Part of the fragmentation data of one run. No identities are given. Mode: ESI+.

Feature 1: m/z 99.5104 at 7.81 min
<masses>83.0631 82.0109 80.9727 77.0369 76.0291 74.0878 72.0691 69.0287 63.9617 62.9526 62.0128 61.0033 60.0322 58.0198</masses>
<heights>137 196 999 157 274 503 111 274 111 659 78 170 215 78</heights>

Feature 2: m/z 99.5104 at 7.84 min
<masses>82.0109 80.9690 77.0369 70.0646 66.9750 62.9575 61.0017 59.9926 58.0214 56.9570</masses>
<heights>114 999 42 75 48 129 223 75 90 66</heights>

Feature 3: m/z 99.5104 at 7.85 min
<masses>83.0202 82.0609 80.9690 77.0334 76.0237 70.0303 62.9591 61.0017 59.9815 58.0292</masses>
<heights>274 100 999 63 52 70 152 111 70 133</heights>

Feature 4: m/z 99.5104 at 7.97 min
<masses>82.0127 80.9745 79.0126 77.0316 71.0443 70.0629 69.0304 62.9591 61.0065 59.9878 58.0245</masses>
<heights>83 999 92 171 101 193 114 241 118 53 66</heights>

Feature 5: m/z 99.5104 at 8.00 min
<masses>82.0591 80.9690 76.0255 74.0103 72.0743 71.0443 70.0629 62.9543 61.9983 61.0033 58.0198 56.9585</masses>
<heights>72 999 186 104 160 549 98 621 186 399 98 124</heights>

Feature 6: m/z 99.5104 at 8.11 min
<masses>87.0200 82.0665 80.9690 80.0473 76.0166 71.0461 69.0270 65.9623 62.9575 62.0112 60.9937 58.0198</masses>
<heights>78 82 999 65 131 98 106 49 250 49 65 111</heights>

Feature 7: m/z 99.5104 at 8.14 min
<masses>83.0650 80.9690 80.0418 77.0352 74.0103 72.0691 70.0577 62.9575 62.0096 60.9969 58.0198</masses>
<heights>102 999 137 128 265 102 162 640 179 179 102</heights>

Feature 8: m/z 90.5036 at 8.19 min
<masses>82.0109 78.0298 77.0387 67.0504 66.0372 65.0332 62.0209 61.0017 53.0092 52.0083</masses>
<heights>274 372 313 823 705 999 666 607 392 548</heights>

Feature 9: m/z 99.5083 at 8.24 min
<masses>82.0646 80.9690 77.0316 74.0526 73.0015 71.9250 70.0611 69.0287 67.0236 65.9623 64.9590 62.9510 62.0128 60.9969 59.9974 58.0261 55.0428</masses>
<heights>427 999 250 208 125 125 229 219 697 250 125 583 323 250 104 219 239</heights>

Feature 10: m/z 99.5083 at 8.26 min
<masses>82.0572 80.9690 80.0455 77.0352 76.0237 74.0878 72.0674 69.0253 62.9543 62.0064 61.0001 59.0563 58.0230 52.0525</masses>
<heights>101 999 260 319 260 201 101 134 789 193 613 227 554 201</heights>

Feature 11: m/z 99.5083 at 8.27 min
<masses>82.0127 80.9672 77.0316 74.0068 72.0726 70.0320 69.0304 65.9574 62.9608 61.0017 59.0249 58.0198</masses>
<heights>326 999 539 202 135 337 225 460 494 303 135 180</heights>

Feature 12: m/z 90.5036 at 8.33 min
<masses>82.0109 77.0316 67.0270 66.0737 65.0332 63.0160 62.0096 53.0152</masses>
<heights>203 76 84 999 96 92 115 167</heights>

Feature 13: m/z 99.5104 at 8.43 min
<masses>82.0591 80.9764 77.0316 76.0237 74.0931 70.0098 69.0270 62.9575 62.0064 60.9969 58.0214</masses>
<heights>172 999 153 123 129 74 172 454 435 159 153</heights>

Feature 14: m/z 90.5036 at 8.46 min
<masses>82.0109 78.0280 67.0337 66.0388 65.0299 64.0288 62.0144 61.0017 55.9284 53.0092 51.0081</masses>
<heights>795 454 454 477 999 931 590 590 613 726 363</heights>

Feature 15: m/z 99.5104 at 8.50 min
<masses>95.9783 82.0090 80.9727 72.9910 71.0461 69.0338 67.0370 62.9656 62.0112 61.0001 60.0338 58.0183</masses>
<heights>185 177 999 210 370 298 500 532 193 105 193 81</heights>

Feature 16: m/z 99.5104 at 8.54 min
<masses>82.0591 80.9690 77.0352 74.0596 69.0253 67.0353 62.9526 62.0144 60.9985 58.0230</masses>
<heights>73 999 115 77 46 226 532 103 84 96</heights>

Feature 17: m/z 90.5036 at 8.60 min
<masses>82.0127 77.0262 66.0388 65.0299 62.0112 53.9881 53.0107 50.0089</masses>
<heights>999 371 400 856 542 271 328 371</heights>

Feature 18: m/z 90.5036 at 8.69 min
<masses>82.0127 79.0362 66.0372 65.0316 63.0144 53.0047</masses>
<heights>63 95 75 403 308 999</heights>

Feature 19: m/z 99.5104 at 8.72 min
<masses>85.0857 82.9811 82.0535 80.9745 77.0262 76.0273 74.0948 72.0743 69.0304 62.9591 62.0048 60.9969 59.9926 58.0230</masses>
<heights>73 161 81 999 54 69 73 104 131 123 96 158 258 100</heights>

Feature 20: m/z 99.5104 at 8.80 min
<masses>87.0219 82.0090 80.9690 77.0316 74.0121 72.0726 69.0304 62.9624 62.0015 61.0049 58.0230</masses>
<heights>50 383 999 187 50 67 154 737 50 112 183</heights>

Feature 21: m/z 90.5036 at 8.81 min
<masses>82.0109 78.0298 74.9888 67.0320 65.0332 62.0112 61.0001 51.0168</masses>
<heights>380 156 78 104 999 52 143 61</heights>

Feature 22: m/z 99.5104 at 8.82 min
<masses>82.0628 80.9672 76.0130 74.0948 72.0778 69.0304 67.0387 65.9557 62.9591 59.9958 58.0214</masses>
<heights>218 999 257 237 158 356 119 346 583 257 514</heights>

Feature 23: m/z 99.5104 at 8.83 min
<masses>82.0591 80.9709 77.0441 70.0577 69.0287 67.0370 65.9590 62.9575 61.0017 58.0230</masses>
<heights>315 958 876 329 274 588 260 999 260 329</heights>

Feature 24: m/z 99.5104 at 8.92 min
<masses>83.0183 82.0609 80.9709 77.0298 74.0984 72.0708 70.0577 69.0304 67.0521 62.9575 62.0064 59.9958 59.0343 58.0198</masses>
<heights>112 130 899 174 130 112 192 118 261 999 62 93 99 242</heights>

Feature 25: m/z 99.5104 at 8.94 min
<masses>91.0475 82.0572 80.9653 80.0473 77.0316 74.0896 70.0611 69.0338 65.9590 62.9559 62.0128 61.0017 58.0230</masses>
<heights>458 329 987 235 999 235 341 165 670 482 435 235 588</heights>

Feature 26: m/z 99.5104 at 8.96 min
<masses>82.0516 80.9690 72.0726 71.0443 70.0594 69.0236 62.9591 60.9985 58.0230 53.0122</masses>
<heights>194 728 97 125 146 153 999 659 222 97</heights>

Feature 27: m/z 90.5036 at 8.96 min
<masses>82.0072 77.0316 67.0337 65.0316 53.0077</masses>
<heights>247 87 541 188 999</heights>

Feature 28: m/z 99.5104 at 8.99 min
<masses>82.0646 80.9764 79.9777 77.0352 74.0913 72.0726 70.0029 69.0304 62.9526 61.0049 58.0619</masses>
<heights>82 999 156 367 82 313 211 136 265 449 306</heights>

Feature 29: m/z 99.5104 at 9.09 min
<masses>82.0591 80.9672 80.0436 77.0352 76.0255 75.0225 74.0913 72.0760 70.0046 69.0304 62.9559 62.0096 59.9989 58.0198 56.0433</masses>
<heights>122 999 479 143 122 122 194 122 398 622 999 235 143 652 194</heights>

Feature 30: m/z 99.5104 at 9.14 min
<masses>82.0628 80.9745 77.0334 70.0611 69.0287 62.9575 62.0064 61.0001 58.0167</masses>
<heights>191 999 142 142 416 408 275 416 241</heights>

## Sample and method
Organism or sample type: Tasmannia piperita
MS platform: Xevo G2 XS Tof
Preparation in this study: Plant extract analysed by UPLC-QTOF (Xevo G2 XS) in data-dependent acquisition mode.
This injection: method: collision energy ramp 15-30 V; material: plant extract
Data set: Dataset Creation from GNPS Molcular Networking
